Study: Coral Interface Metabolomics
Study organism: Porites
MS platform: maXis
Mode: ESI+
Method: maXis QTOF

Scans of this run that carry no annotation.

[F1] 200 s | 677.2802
top: 534.1855; 641.2626
high: 269.1286; 270.1352; 271.1409; 339.0931; 397.1386; 398.1436; 552.1997; 642.2651

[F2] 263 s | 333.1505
top: 149.0599
high: 105.0333
mid: 81.0685; 106.0428; 137.0935; 192.9590; 200.8724; 203.0193; 208.9104; 295.0186

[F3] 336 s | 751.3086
top: 437.1939
high: 438.1957
mid: 161.0968; 241.0902; 429.9681; 438.9135; 439.1960; 446.3704; 549.1708; 611.2673

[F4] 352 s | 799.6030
top: 799.6062
high: 529.3861; 796.5461
mid: 116.0697; 125.0330; 265.1415; 355.6970; 389.1442; 482.1194; 511.3811

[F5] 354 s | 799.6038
top: 799.6075
mid: 108.0935; 164.9291; 239.1403; 421.3065; 498.0536; 511.3514; 627.0756; 670.0604; 796.5688

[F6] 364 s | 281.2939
top: 281.2966
mid: 84.0651; 97.0772; 149.0267; 205.1037; 207.0985; 210.2198; 213.1235; 219.0553; 277.3027

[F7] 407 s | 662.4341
top: 391.2089
high: 311.2194; 318.9173; 375.2145; 662.4317
mid: 273.1080; 274.1165; 305.3373; 337.0982; 392.2174

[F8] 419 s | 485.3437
top: 485.3441
mid: 138.0215; 177.0481; 201.0277; 211.0420; 362.2388; 367.3606; 388.9519; 433.2058; 482.2633

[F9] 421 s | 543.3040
top: 485.3440
high: 486.3497
mid: 161.0262; 175.1199; 228.1328; 361.1313; 391.2686; 461.1270; 487.3639; 488.2758

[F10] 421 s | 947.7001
top: 485.3442
high: 486.3449
mid: 180.0470; 211.0594; 294.1454; 356.2183; 386.7675; 487.3521; 732.1071; 746.8318

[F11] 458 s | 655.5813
top: 339.2857
high: 337.1009; 340.2902
mid: 177.1183; 283.0389; 337.1619; 338.1054; 385.1818; 414.0387; 479.0078

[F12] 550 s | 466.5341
top: 466.5378
mid: 87.0290; 112.9988; 117.9091; 126.0265; 158.9947; 263.2421; 270.3266; 312.2399; 319.1590

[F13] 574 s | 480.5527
top: 480.5475
mid: 90.9746; 151.1508; 168.0372; 184.8904; 185.0322; 253.8740; 255.0441; 318.2757; 337.1028

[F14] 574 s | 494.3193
top: 365.1645
high: 309.1053; 421.2253; 477.2960
mid: 101.0772; 133.0465; 186.1208; 238.1124; 422.2269; 475.3183

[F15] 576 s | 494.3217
top: 253.0425; 309.1046; 365.1666
high: 87.0921; 144.0080; 184.8931; 299.2927; 307.1293; 437.8701; 455.3071

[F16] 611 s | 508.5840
top: 508.5856
mid: 110.0745; 162.9924; 188.1056; 190.0128; 214.1962; 226.9548; 244.0226; 316.9469; 333.0325

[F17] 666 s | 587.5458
top: 587.5460
mid: 104.0097; 147.0153; 175.0305; 198.8652; 211.0912; 255.1195; 337.1130; 365.1656; 422.9976

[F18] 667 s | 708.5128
top: 551.3287; 607.3926; 663.4521
high: 495.2691; 552.3358; 553.3373; 608.3908; 609.3996; 664.4556
mid: 439.1996

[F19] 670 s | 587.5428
top: 587.5467
mid: 144.0186; 211.0379; 256.8174; 258.8143; 267.1286; 303.1575; 371.1630; 477.2923; 584.4689

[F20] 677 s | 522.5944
top: 522.5938
mid: 109.1000; 151.0057; 178.1311; 195.0961; 233.0220; 277.1430; 298.3434; 309.1269; 351.3788

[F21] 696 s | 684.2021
top: 239.0932; 355.0706; 359.0311
high: 149.0426; 223.0674; 225.0447; 299.0575; 357.0660; 418.9915; 429.0945

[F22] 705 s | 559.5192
top: 559.5231
mid: 90.9803; 195.9675; 204.1462; 216.9230; 256.8570; 319.2128; 326.1688; 390.1107; 409.1884

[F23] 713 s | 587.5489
top: 587.5477
mid: 104.0099; 135.0074; 152.0125; 303.2299; 315.0817; 322.9316; 327.1355; 384.0334; 460.3242

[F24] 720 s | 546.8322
top: 168.0404; 173.0819; 185.0019; 216.9173; 218.9203; 253.1074; 254.8314; 281.8597; 295.1111; 337.1064

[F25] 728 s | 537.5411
top: 282.2803
high: 281.2948; 320.1406
mid: 80.9472; 104.0136; 133.0879; 284.2923; 300.3106; 310.1646; 343.2255

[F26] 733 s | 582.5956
top: 282.2791
high: 281.2957; 299.3051
mid: 104.0080; 163.0002; 220.9578; 254.8240; 283.2801; 537.5291; 580.4985

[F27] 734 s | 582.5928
top: 282.2809
high: 198.8696; 281.2969; 299.3017; 300.3086; 537.5333; 538.5339
mid: 248.9950; 256.8190; 283.2837

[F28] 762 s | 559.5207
top: 559.5175
mid: 86.0990; 90.9806; 134.0209; 158.9662; 175.0368; 181.0835; 184.9814; 359.1566; 385.1023

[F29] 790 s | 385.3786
top: 324.3256
high: 325.3260
mid: 109.1067; 121.1122; 124.0879; 137.0634; 169.0056; 220.1307; 240.9146; 306.0949
